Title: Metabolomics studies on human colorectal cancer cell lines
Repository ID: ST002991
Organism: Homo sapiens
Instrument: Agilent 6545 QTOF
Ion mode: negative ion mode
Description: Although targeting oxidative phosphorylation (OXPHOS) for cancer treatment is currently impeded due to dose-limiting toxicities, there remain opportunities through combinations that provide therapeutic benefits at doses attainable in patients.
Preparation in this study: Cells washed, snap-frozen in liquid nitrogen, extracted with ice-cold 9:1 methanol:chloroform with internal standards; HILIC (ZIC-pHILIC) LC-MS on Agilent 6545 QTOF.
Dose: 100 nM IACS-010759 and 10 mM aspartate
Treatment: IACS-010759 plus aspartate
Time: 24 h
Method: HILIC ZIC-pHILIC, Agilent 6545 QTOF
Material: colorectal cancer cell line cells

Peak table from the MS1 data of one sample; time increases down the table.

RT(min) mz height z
29.08 376.030 2.1e3 -
29.08 235.007 2.1e3 -
29.09 136.938 3.4e3 -
29.09 364.891 3.3e3 -
29.09 437.088 3.1e3 -
29.09 621.824 2.2e3 -
29.09 318.887 2.1e3 -
29.10 670.095 4.8e3 -
29.10 335.921 3.3e3 -
29.10 380.927 2.8e3 -
29.12 100.946 2.6e3 -
29.12 191.018 2.3e3 -
29.12 260.920 2.0e3 -
29.12 302.947 2.0e3 -
29.14 853.163 3.0e3 -
29.15 250.978 3.4e3 -
29.22 268.993 2.1e3 -
29.23 652.085 3.5e3 -
29.26 121.043 2.5e3 -
29.27 268.029 2.5e3 -
29.27 376.030 2.3e3 -
29.28 436.110 5.7e3 -
29.28 239.159 2.2e3 -
29.29 250.975 3.8e3 -
29.30 344.062 2.9e3 -
29.30 235.007 2.3e3 -
29.32 544.990 4.7e3 -
29.35 538.957 2.0e3 -
29.37 499.173 3.0e3 -
29.37 111.013 3.0e3 -
29.37 594.986 2.7e3 -
29.38 485.157 2.5e3 -
29.39 494.993 4.3e3 -
29.41 326.207 2.7e3 -
29.44 250.978 3.7e3 -
29.44 238.978 2.7e3 -
29.45 257.925 2.8e3 -
29.46 247.453 7.1e3 -
29.46 339.220 7.0e3 1
29.46 312.171 5.4e3 -
29.46 560.896 4.7e3 -
29.46 188.052 3.1e3 -
29.46 605.017 3.1e3 -
29.46 144.060 3.0e3 -
29.46 136.937 2.8e3 -
29.46 251.049 2.5e3 -
29.46 195.905 2.4e3 -
29.46 347.124 2.3e3 -
29.46 171.012 2.2e3 -
29.46 327.182 2.1e3 -
29.47 406.901 9.1e3 -
29.47 135.945 8.7e3 -
29.47 396.864 7.8e3 1
29.47 499.148 7.7e3 1
29.47 172.974 7.5e3 -
29.47 440.871 7.2e3 1
29.47 208.025 7.0e3 -
29.47 411.088 5.8e3 -
29.47 232.925 5.7e3 -
29.47 335.901 5.2e3 -
29.47 513.163 5.0e3 -
29.47 292.892 5.0e3 -
29.47 474.842 4.9e3 -
29.47 518.849 4.8e3 -
29.47 328.924 4.7e3 -
29.47 251.033 4.6e3 -
29.47 347.103 4.0e3 -
29.47 414.876 3.9e3 -
29.47 338.900 3.9e3 -
29.47 396.887 3.6e3 -
29.47 137.940 3.6e3 -
29.47 391.092 3.5e3 -
29.47 272.883 3.4e3 -
29.47 355.077 3.4e3 -
29.47 310.903 3.3e3 -
29.47 189.033 3.3e3 -
29.47 411.112 3.0e3 -
29.47 116.929 2.8e3 -
29.47 335.922 2.6e3 -
29.47 544.844 2.6e3 -
29.47 617.163 2.5e3 -
29.47 426.079 2.5e3 -
29.47 259.920 2.5e3 -
29.47 617.102 2.4e3 -
29.47 328.945 2.3e3 -
29.47 517.850 2.3e3 -
29.47 233.038 2.3e3 -
29.47 407.899 2.2e3 -
29.47 79.969 2.2e3 -
29.47 513.189 2.2e3 -
29.47 571.022 2.1e3 -
29.47 173.957 2.1e3 -
29.47 343.056 2.1e3 -
29.47 77.970 2.1e3 -
29.47 622.822 2.0e3 -
29.48 155.989 7.9e3 -
29.48 485.132 6.9e3 1
29.48 440.894 4.5e3 -
29.48 326.030 4.1e3 -
29.48 439.875 3.9e3 -
29.48 418.098 3.7e3 -
29.48 135.961 3.4e3 -
29.48 306.075 2.9e3 -
29.48 312.192 2.5e3 -
29.48 653.084 2.0e3 -
29.48 630.013 2.0e3 -
29.49 326.187 5.8e3 -
29.49 79.958 4.2e3 -
29.49 471.115 2.4e3 -
29.49 716.600 2.1e3 -
29.49 364.913 2.0e3 -
29.50 95.993 2.3e3 -
29.50 298.156 2.0e3 -
29.52 340.202 4.1e3 -
29.52 183.012 3.0e3 -
29.53 265.148 3.8e3 -
29.54 608.102 2.0e3 -
29.55 527.066 4.8e3 -
29.56 268.029 2.7e3 -
29.57 604.138 2.3e3 -
29.61 444.995 5.5e3 -
29.61 111.000 4.8e3 -
29.61 397.084 4.8e3 -
29.61 265.167 2.0e3 -
29.62 247.460 5.8e3 -
29.64 560.898 5.1e3 -
29.64 156.004 4.0e3 -
29.66 328.946 2.1e3 -
29.66 391.097 2.0e3 -
29.67 327.184 2.2e3 -
29.68 498.977 1.0e4 -
29.68 436.109 5.7e3 -
29.68 787.180 3.9e3 -
29.70 331.000 4.6e3 -
29.70 608.106 2.1e3 -
29.70 726.108 2.0e3 -
29.71 347.107 2.5e3 -
29.73 430.995 2.1e3 -
29.75 224.020 2.0e3 -
29.76 544.991 4.7e3 -
29.79 331.001 5.0e3 -
29.79 265.167 2.3e3 -
29.81 444.996 6.2e3 -
29.81 436.110 5.0e3 -
29.81 294.134 2.5e3 -
29.82 329.114 2.0e3 -
29.82 268.993 2.0e3 -
29.83 326.207 2.3e3 -
29.83 336.921 2.1e3 -
29.83 191.020 2.0e3 -
29.84 419.078 2.1e3 -
29.85 560.898 4.8e3 -
29.85 249.589 2.3e3 -
29.86 544.965 9.9e3 -
29.86 744.952 3.6e3 -
29.86 380.999 3.6e3 -
29.86 604.010 2.7e3 -
29.88 342.025 2.9e3 -
29.90 373.082 3.2e3 -
29.90 338.993 2.2e3 -
29.91 418.098 4.1e3 -
29.95 494.969 1.0e4 -
29.95 416.111 2.3e3 -
29.97 281.002 6.2e3 -
29.97 560.898 5.8e3 -
29.97 336.919 2.0e3 -
29.98 284.266 2.2e3 -
30.00 268.009 4.6e3 -
30.00 250.977 4.1e3 -
30.06 594.962 5.4e3 -
30.06 250.996 2.1e3 -
30.07 326.050 2.0e3 -
30.08 183.012 2.0e3 -
30.12 438.989 2.2e3 -
30.24 86.000 8.5e3 -
30.25 120.054 4.2e3 -
30.26 603.994 2.1e3 -
30.27 250.976 2.9e3 -
30.28 250.980 3.1e3 -
30.28 284.267 2.7e3 -
30.29 234.956 3.2e3 -
30.29 116.929 3.0e3 -
30.29 99.926 2.2e3 -
30.30 238.978 1.0e4 -
30.30 588.955 9.9e3 -
30.30 188.051 9.7e3 -
30.30 288.995 9.0e3 -
30.30 267.160 8.3e3 -
30.30 194.988 8.1e3 -
30.30 388.990 7.4e3 -
30.30 144.060 6.9e3 -
30.30 295.002 6.8e3 -
30.30 131.006 6.0e3 -
30.30 245.003 5.9e3 -
30.30 170.997 5.7e3 -
30.30 115.934 5.5e3 -
30.30 195.004 5.1e3 -
30.30 267.179 4.9e3 -
30.30 172.989 4.6e3 -
30.30 93.034 3.7e3 -
